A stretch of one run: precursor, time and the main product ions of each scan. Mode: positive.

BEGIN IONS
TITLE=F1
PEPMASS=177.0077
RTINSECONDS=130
76.9979 5
77.9890 7
86.0022 20
86.9945 14
87.9995 5
95.0097 100
96.0066 33
97.0047 7
104.0144 51
105.0127 10
108.9984 6
116.0062 19
117.0028 15
118.0016 7
125.0132 9
126.0100 4
146.0070 5
147.0071 13
END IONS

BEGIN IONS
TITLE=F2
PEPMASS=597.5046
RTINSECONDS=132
95.0101 7
136.9753 12
137.9231 5
154.9864 15
159.0457 6
170.9565 12
173.0002 6
175.9877 6
177.0635 8
196.9673 5
247.9374 5
254.9732 5
327.1162 7
376.0589 5
396.0047 5
412.9953 5
413.9427 5
433.9362 7
442.4850 11
451.9575 6
472.4886 7
498.4979 18
507.4910 6
518.4909 5
519.4870 38
519.9932 12
528.4995 100
528.9579 5
529.0034 22
529.4861 7
537.5003 30
545.9191 5
545.9610 9
546.4993 6
546.9973 6
565.9701 9
END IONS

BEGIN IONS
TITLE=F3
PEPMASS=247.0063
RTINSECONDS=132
90.9037 16
97.0058 3
106.9137 4
109.9787 7
123.0057 3
123.9277 3
125.0052 15
125.9745 5
126.9230 10
127.9865 4
140.9973 23
142.0041 3
143.0132 56
143.9823 39
144.0151 5
144.9348 3
146.9162 3
153.8942 43
159.0077 100
167.0044 3
168.1573 4
168.9172 44
168.9922 30
171.9053 61
171.9782 8
173.9039 6
186.9291 66
187.0007 56
188.9297 4
189.9160 16
204.9407 8
END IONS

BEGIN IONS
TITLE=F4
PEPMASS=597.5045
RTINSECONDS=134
95.0087 7
136.9753 4
154.9854 14
170.9561 9
173.0012 6
177.0684 3
188.9712 6
243.9420 6
247.9302 4
319.9398 5
321.9386 7
341.9406 3
393.0003 3
395.4810 6
442.4859 4
451.4950 15
452.1967 3
456.3480 4
460.2831 4
489.5016 4
490.0457 3
498.4944 12
519.4962 31
519.6913 3
528.4992 100
528.7405 3
529.0007 18
529.5105 4
529.9982 3
537.4946 16
545.4879 5
545.9584 10
565.9644 7
566.9646 3
END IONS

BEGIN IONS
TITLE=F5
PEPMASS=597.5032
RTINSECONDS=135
85.0262 5
95.0119 11
147.1165 5
155.9904 5
170.9557 8
173.0023 7
187.9524 5
210.9604 4
244.1136 5
246.9287 5
247.9280 5
256.9305 4
321.9297 7
328.0284 5
395.4746 5
402.9017 4
431.9475 8
441.0143 6
442.4720 5
451.4969 9
453.9430 7
494.1233 5
507.4885 12
519.5029 27
519.9937 6
528.4357 7
528.4996 100
528.7561 6
528.9981 16
529.4906 9
531.9139 6
537.5071 4
540.0044 5
545.4890 5
545.9720 16
565.9524 6
END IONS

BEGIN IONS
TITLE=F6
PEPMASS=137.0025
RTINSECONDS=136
72.9341 4
76.9955 8
77.9874 23
85.9762 4
86.0044 36
86.9930 100
87.9272 3
87.9834 5
95.0099 93
95.9981 69
97.0079 20
100.9812 4
104.0146 47
105.0160 10
107.0003 10
107.9933 4
108.0154 7
116.0058 6
118.9477 4
125.0108 15
END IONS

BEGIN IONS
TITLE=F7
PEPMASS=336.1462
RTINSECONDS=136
91.0552 5
101.9496 27
106.0650 4
119.9594 17
130.0634 4
137.9716 10
143.0713 3
144.0811 43
145.0872 5
152.9702 3
154.0672 5
155.0614 7
155.9819 6
162.0919 11
164.9416 4
172.0768 100
173.0805 17
179.9652 12
190.0891 9
197.9762 27
215.9857 21
257.9796 9
275.9833 7
END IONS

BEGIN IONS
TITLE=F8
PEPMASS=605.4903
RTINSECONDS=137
106.0644 4
130.0439 3
136.9803 4
137.9258 18
151.9562 9
152.9473 60
155.9342 24
168.9616 6
170.9588 64
171.9609 4
172.9580 4
173.9449 17
188.9667 12
193.0848 3
247.9336 17
268.9440 4
330.9611 5
341.9359 4
380.0542 4
431.9494 5
454.9406 5
489.4840 10
497.5604 3
527.4861 7
536.4858 4
536.9876 3
544.4879 6
545.4912 100
545.5473 3
545.9818 19
546.4893 11
565.9670 7
566.5038 8
566.9439 4
575.4935 17
575.9961 7
END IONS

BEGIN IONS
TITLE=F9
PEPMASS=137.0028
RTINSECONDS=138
77.9884 33
79.0201 3
86.0045 32
86.9930 75
87.9989 12
95.0099 100
95.9771 3
95.9985 97
96.9633 3
97.0043 12
102.9536 7
104.0148 62
105.0077 6
116.0075 15
118.9940 3
120.9685 3
125.0120 17
END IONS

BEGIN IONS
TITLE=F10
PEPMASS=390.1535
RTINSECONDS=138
71.0340 3
115.0516 3
117.0668 3
120.9418 4
130.0629 10
131.0850 3
137.0589 3
143.0755 11
144.0027 4
144.0327 5
144.0808 100
145.0856 12
150.9560 6
172.0755 34
173.1279 6
180.9913 3
193.1066 4
204.1025 72
205.0486 3
205.0994 5
205.1227 5
232.9613 6
244.0936 3
250.9603 3
251.9670 4
275.8448 6
390.1544 61
END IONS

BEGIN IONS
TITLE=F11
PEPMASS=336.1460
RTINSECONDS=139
71.9509 4
101.9501 100
119.9597 38
133.9146 3
137.9702 10
144.0801 13
145.0848 5
152.9679 9
153.9633 6
154.9621 7
155.9833 14
160.9554 4
162.0962 3
164.9374 3
167.0323 4
172.0766 27
173.0805 6
173.9841 6
179.9657 15
180.9106 3
180.9680 3
196.9565 13
197.9737 49
198.9802 3
200.9599 6
215.9248 3
215.9852 72
233.9944 3
256.2637 3
257.9806 12
258.9854 5
275.9896 21
322.8741 3
END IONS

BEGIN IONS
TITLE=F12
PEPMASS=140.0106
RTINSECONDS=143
78.9613 15
78.9958 9
80.9918 14
86.9925 12
89.1127 7
97.0056 56
99.0033 100
100.0080 6
106.9575 19
108.9901 14
109.9844 15
119.0146 26
120.9535 7
122.9712 7
124.9660 63
125.0023 13
125.9721 19
128.9500 7
134.9758 6
END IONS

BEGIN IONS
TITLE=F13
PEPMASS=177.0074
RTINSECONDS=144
76.9971 6
86.0036 30
86.9967 20
87.9945 8
95.0099 100
96.0079 44
97.0040 12
104.0148 59
105.0130 13
108.9955 4
116.0065 25
117.0042 11
118.0003 7
125.0109 19
147.0067 7
END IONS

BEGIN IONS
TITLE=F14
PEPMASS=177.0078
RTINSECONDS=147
76.9994 5
77.9895 4
86.0032 31
86.9943 21
87.9985 7
95.0093 100
96.0072 37
97.0019 8
104.0147 62
105.0133 16
107.0009 3
108.9954 9
116.0054 20
117.0037 13
118.0011 6
125.0112 12
126.0095 5
146.0076 11
147.0058 8
END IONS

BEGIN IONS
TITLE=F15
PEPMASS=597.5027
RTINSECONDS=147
134.9911 4
136.9786 16
150.9648 5
152.9476 3
154.9840 11
172.9915 12
187.9885 5
195.9960 4
236.9672 5
247.9172 4
247.9354 4
256.9723 5
269.0715 3
279.7747 5
308.0560 3
310.7841 4
311.1406 4
395.9107 4
424.4837 3
451.4991 9
489.4842 9
494.1111 4
498.4962 8
507.5010 5
519.4913 33
519.9998 4
524.5377 4
525.6492 4
528.4953 100
528.8090 5
529.0016 19
529.5097 9
537.5052 22
545.4970 14
545.9658 5
565.9664 13
END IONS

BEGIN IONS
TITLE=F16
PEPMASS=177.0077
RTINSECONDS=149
77.9888 4
86.0039 33
86.9961 23
87.9989 11
91.0557 4
95.0095 100
96.0056 38
97.0031 14
98.0016 3
104.0145 62
105.0128 19
108.9939 5
109.9915 3
116.0067 21
117.0051 13
118.0014 7
125.0113 7
126.0078 8
138.9974 3
146.0082 7
147.0033 7
END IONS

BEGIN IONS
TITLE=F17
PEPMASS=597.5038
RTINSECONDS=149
95.0112 7
136.9749 11
149.0451 3
154.9859 8
172.9971 9
183.1261 4
194.1006 4
211.1231 4
214.9959 4
249.0017 4
320.9254 3
321.9384 6
395.9767 3
433.9433 4
442.4883 5
451.4978 9
487.9723 3
498.4995 8
507.4988 7
517.7709 3
519.4186 4
519.4904 29
519.9979 4
528.4964 100
528.9998 22
537.4969 12
545.5032 3
545.9583 8
546.5026 4
566.9579 5
END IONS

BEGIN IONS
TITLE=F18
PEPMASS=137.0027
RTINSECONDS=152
76.9994 7
77.9878 35
78.9953 4
86.0033 41
86.9924 98
87.9277 7
87.9984 7
88.9982 3
95.0095 100
95.9989 66
97.0068 6
102.9511 5
104.0143 85
107.0011 5
116.0052 15
125.0134 10
END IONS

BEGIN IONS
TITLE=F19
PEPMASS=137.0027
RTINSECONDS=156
69.9687 5
73.9817 3
75.0131 3
76.9956 3
77.1003 5
77.9869 21
78.9955 4
79.0207 5
86.0015 19
86.9929 56
92.9869 6
95.0087 100
95.9768 3
95.9981 67
96.9984 9
97.9956 4
99.0071 7
101.9314 4
104.0146 94
105.0058 4
107.0876 4
116.0071 41
125.0117 14
END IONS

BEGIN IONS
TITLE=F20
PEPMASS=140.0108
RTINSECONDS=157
76.9615 6
78.9953 35
79.0158 10
80.9934 17
88.9936 21
94.9434 9
97.0071 26
98.9840 13
99.0063 100
101.9944 21
106.9890 9
107.9415 7
117.0136 22
119.0156 14
120.9901 18
122.9860 8
123.9706 15
124.9664 25
125.9700 5
126.9780 10
END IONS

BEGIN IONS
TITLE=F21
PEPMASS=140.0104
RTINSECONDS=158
78.9956 32
80.9905 40
90.9866 6
95.0089 16
97.0094 65
99.0055 100
101.9967 15
105.9601 12
106.9548 15
108.9999 5
109.9387 10
110.0111 26
115.0197 9
122.9714 7
124.9655 9
125.0019 14
125.9734 17
127.9553 9
129.9646 9
END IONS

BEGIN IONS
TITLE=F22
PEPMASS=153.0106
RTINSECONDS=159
74.9315 45
78.9953 47
79.0235 23
88.9676 12
90.9474 7
97.0082 100
100.0069 13
101.0147 28
104.9940 34
108.9916 17
109.0109 30
110.0194 41
115.0169 10
120.0232 7
120.9918 7
122.0976 14
122.9506 8
122.9687 6
123.0070 10
124.9882 9
127.0020 7
137.9255 7
138.0408 9
139.0036 24
140.9791 42
141.0173 71
141.9896 5
149.9425 4
END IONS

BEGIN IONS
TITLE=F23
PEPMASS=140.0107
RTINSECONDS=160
78.9996 40
80.9963 16
88.9918 20
90.9886 11
97.0097 100
99.0033 42
99.9994 19
110.0075 34
115.9701 10
117.0143 32
119.0146 26
121.9444 23
124.9622 21
125.9732 15
127.9534 10
131.9953 16
END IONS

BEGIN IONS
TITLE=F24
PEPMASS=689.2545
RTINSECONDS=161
81.0696 13
84.0434 6
98.0975 7
99.0812 8
120.0655 20
130.0514 19
131.0541 5
140.0727 5
142.0505 8
142.0856 5
151.0398 60
152.0450 4
156.0660 12
164.1122 4
165.0563 7
168.0661 14
170.0814 9
186.0785 9
193.0495 27
210.1140 16
214.0707 9
228.1255 5
231.0984 6
232.0821 37
233.0860 4
249.1091 43
250.1124 4
329.1714 52
330.1764 8
347.1829 6
399.1415 15
400.1393 5
479.2051 13
539.2277 94
540.2338 23
689.2611 100
END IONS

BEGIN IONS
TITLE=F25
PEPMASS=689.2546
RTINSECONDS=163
74.0594 33
84.0446 21
95.0542 23
120.0650 50
125.0734 21
149.0606 19
151.0406 100
165.0502 28
168.0679 25
170.0828 21
186.0758 20
193.0520 61
206.8339 24
226.0743 22
227.0852 21
232.0862 26
245.1201 26
249.1110 52
273.1141 21
284.1627 20
291.1289 36
309.1345 27
312.6662 29
329.1787 49
345.1360 26
351.9651 21
379.2062 29
380.1180 24
381.2059 29
383.1873 26
410.2395 25
479.2180 27
484.2309 21
535.2455 23
539.2214 73
689.2578 85
END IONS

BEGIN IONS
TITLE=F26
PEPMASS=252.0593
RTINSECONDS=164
79.0208 81
88.9217 11
90.0439 11
120.0215 11
125.0040 10
128.0305 11
138.0162 11
142.0114 24
149.0249 14
151.0406 17
161.0129 13
163.0097 34
164.0221 16
165.0213 18
166.0280 11
167.0895 12
175.0066 10
181.0184 42
191.0476 38
192.0464 11
195.0359 19
199.0285 73
201.0948 12
205.0169 70
215.0239 18
215.0618 12
221.0129 16
223.0302 51
223.9992 19
230.9973 24
237.0451 13
239.0274 29
240.0307 15
241.0387 100
247.9984 14
249.0072 56
END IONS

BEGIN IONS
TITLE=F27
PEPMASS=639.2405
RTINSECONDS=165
289.1062 5
307.1208 5
329.1019 45
330.1037 45
331.1155 100
332.1182 24
END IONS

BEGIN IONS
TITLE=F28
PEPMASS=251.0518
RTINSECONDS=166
74.9709 7
79.0551 13
104.1079 6
113.0305 15
117.0318 8
123.0201 8
137.0196 6
141.0180 26
142.0290 6
143.0204 6
145.0700 6
151.0089 6
160.0575 7
161.0226 6
162.0727 6
163.0386 7
164.0231 8
172.9114 7
172.9892 9
175.0250 6
177.0206 6
181.0228 6
182.0426 26
191.0466 100
200.0529 57
212.2377 8
215.0449 6
221.0122 9
221.0508 48
229.9878 7
237.0099 6
239.0242 10
240.0349 14
241.0386 12
247.9991 22
249.0027 12
END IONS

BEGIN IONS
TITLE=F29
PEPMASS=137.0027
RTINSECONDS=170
77.0021 5
77.9887 17
86.0039 15
86.9925 62
87.9280 7
87.9966 4
95.0095 100
95.9984 64
97.0032 3
99.0064 5
100.0025 3
100.9918 4
104.0149 30
107.0007 5
113.0213 3
116.0061 16
120.9643 3
125.0116 16
END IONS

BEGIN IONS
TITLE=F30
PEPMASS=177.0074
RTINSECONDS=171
77.9882 4
86.0027 30
86.9969 13
87.9969 5
91.0535 3
95.0089 100
96.0053 21
97.0030 11
104.0145 40
105.0135 11
106.0120 3
108.0007 5
108.9949 5
109.9893 4
116.0067 24
117.0033 13
118.0010 19
125.0119 17
126.0090 7
146.0080 9
147.0076 10
END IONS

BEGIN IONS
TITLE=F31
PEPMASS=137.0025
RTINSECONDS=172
70.9803 5
76.9994 12
77.9885 36
78.0150 4
79.0200 3
80.0150 4
86.0038 43
86.9929 75
87.8660 4
88.0002 7
94.9824 5
95.0095 100
95.9985 82
97.0041 8
97.9981 5
102.9527 4
104.0148 68
105.0107 8
116.0069 17
116.9985 6
118.9941 5
120.9606 4
125.0125 6
126.0117 3
134.0178 3
END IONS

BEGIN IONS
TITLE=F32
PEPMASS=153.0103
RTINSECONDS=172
70.9532 5
72.9323 7
74.9308 33
76.9665 9
78.9959 42
79.0201 30
81.0139 9
88.9871 12
90.9510 30
90.9795 29
96.9320 10
97.0088 100
101.0155 31
104.9965 5
106.9610 8
106.9937 7
108.9637 10
108.9906 20
109.0132 25
110.0166 12
114.0115 13
118.0059 13
122.9703 5
123.0084 50
123.9771 8
125.9961 7
132.0109 13
132.9576 8
138.9614 4
138.9992 15
140.9783 23
141.0189 21
141.9877 26
153.0133 5
END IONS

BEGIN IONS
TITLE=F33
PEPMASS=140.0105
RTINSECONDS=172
78.9933 10
79.0129 25
80.9888 35
88.9896 19
90.9860 7
96.9843 8
97.0084 100
99.0027 88
102.9923 15
104.9587 7
106.9530 10
107.9605 12
111.9886 8
117.0169 7
119.0147 20
120.9372 8
122.0990 14
124.9405 15
124.9674 53
125.9560 11
125.9749 10
127.9888 6
129.9831 6
END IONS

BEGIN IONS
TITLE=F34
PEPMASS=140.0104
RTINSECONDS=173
78.9969 12
80.9905 16
87.9970 13
90.9777 18
97.0066 51
97.9950 8
99.0038 100
104.9603 11
106.9572 19
109.0009 9
109.9765 11
110.0099 21
120.0271 9
120.9903 7
122.9738 7
123.9742 8
123.9903 11
124.9665 40
125.0033 7
125.9711 29
126.9778 5
127.9376 6
END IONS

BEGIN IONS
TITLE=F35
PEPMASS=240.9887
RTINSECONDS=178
84.9592 100
91.0552 13
102.9500 7
102.9692 16
103.1158 11
106.0656 57
113.9770 7
116.9710 6
117.0584 14
118.0661 28
120.9792 7
121.0498 5
134.9793 11
152.9889 7
162.9739 54
165.0788 7
165.8557 5
166.9746 5
175.9807 4
177.0550 6
180.9849 75
181.0490 6
181.0961 12
182.1006 7
183.2102 5
192.0919 10
198.1031 6
198.9955 45
207.0937 5
211.1288 8
223.1224 12
238.0688 6
END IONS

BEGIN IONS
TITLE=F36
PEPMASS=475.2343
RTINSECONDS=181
95.0860 33
107.0853 33
109.1034 20
133.0627 33
133.1014 25
145.1025 21
151.0786 21
159.0854 26
159.1210 55
161.0978 25
179.0729 100
183.1210 22
185.1346 23
187.1434 19
189.1297 21
191.1086 20
193.0880 32
211.0998 49
211.1454 21
212.1012 23
265.1954 19
297.1827 45
299.2022 19
323.1620 21
325.1776 56
327.2028 94
353.2155 73
359.2259 20
397.2024 23
399.2155 26
413.2381 39
415.2118 45
416.1875 20
417.2251 20
443.1980 27
475.2369 80
END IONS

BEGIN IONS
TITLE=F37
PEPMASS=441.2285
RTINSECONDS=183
83.0124 13
95.0875 10
117.0709 11
119.0834 12
131.0854 12
151.0404 24
161.1405 9
169.0509 25
169.1048 20
170.0905 10
171.1178 21
180.0960 9
183.1172 14
187.1482 9
201.0915 14
211.1121 15
211.1502 23
212.1535 10
214.1665 9
215.1070 10
229.1294 8
237.0819 8
239.1490 19
249.1335 10
252.1170 14
308.1801 12
309.1858 8
335.2002 41
363.1956 33
365.2095 26
366.2145 8
381.2097 33
391.1964 8
409.2036 100
410.2072 12
441.2318 55
END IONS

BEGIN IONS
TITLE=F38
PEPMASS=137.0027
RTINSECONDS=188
76.9941 3
77.9888 10
86.0049 24
86.9937 54
87.9976 5
90.9767 3
95.0097 100
96.0000 73
97.0046 13
102.9584 4
104.0146 36
116.0058 15
116.9922 4
120.9630 6
125.0112 5
END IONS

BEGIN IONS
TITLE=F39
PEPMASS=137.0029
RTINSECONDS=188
72.9892 3
73.9985 4
74.0100 4
77.9865 29
78.0119 5
80.0123 3
85.9013 3
86.0008 14
86.9925 100
88.0000 7
88.9871 3
95.0087 90
95.9980 85
97.0041 5
99.0037 9
104.0143 56
108.0152 6
116.0063 10
END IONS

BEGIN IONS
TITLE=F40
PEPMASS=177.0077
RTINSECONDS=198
76.9974 14
86.0034 43
87.0006 15
88.0009 5
94.9728 3
95.0094 100
96.0035 32
97.0046 6
99.0042 4
104.0147 64
105.0127 9
107.0015 5
108.9950 6
109.9875 5
116.0063 38
117.0030 19
118.0023 12
118.9942 4
125.0109 9
126.0104 6
138.0019 3
138.9966 3
146.0053 3
147.0053 9
END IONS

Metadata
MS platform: Maxis II HD Bruker q-TOF
Run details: run type: standard
Study: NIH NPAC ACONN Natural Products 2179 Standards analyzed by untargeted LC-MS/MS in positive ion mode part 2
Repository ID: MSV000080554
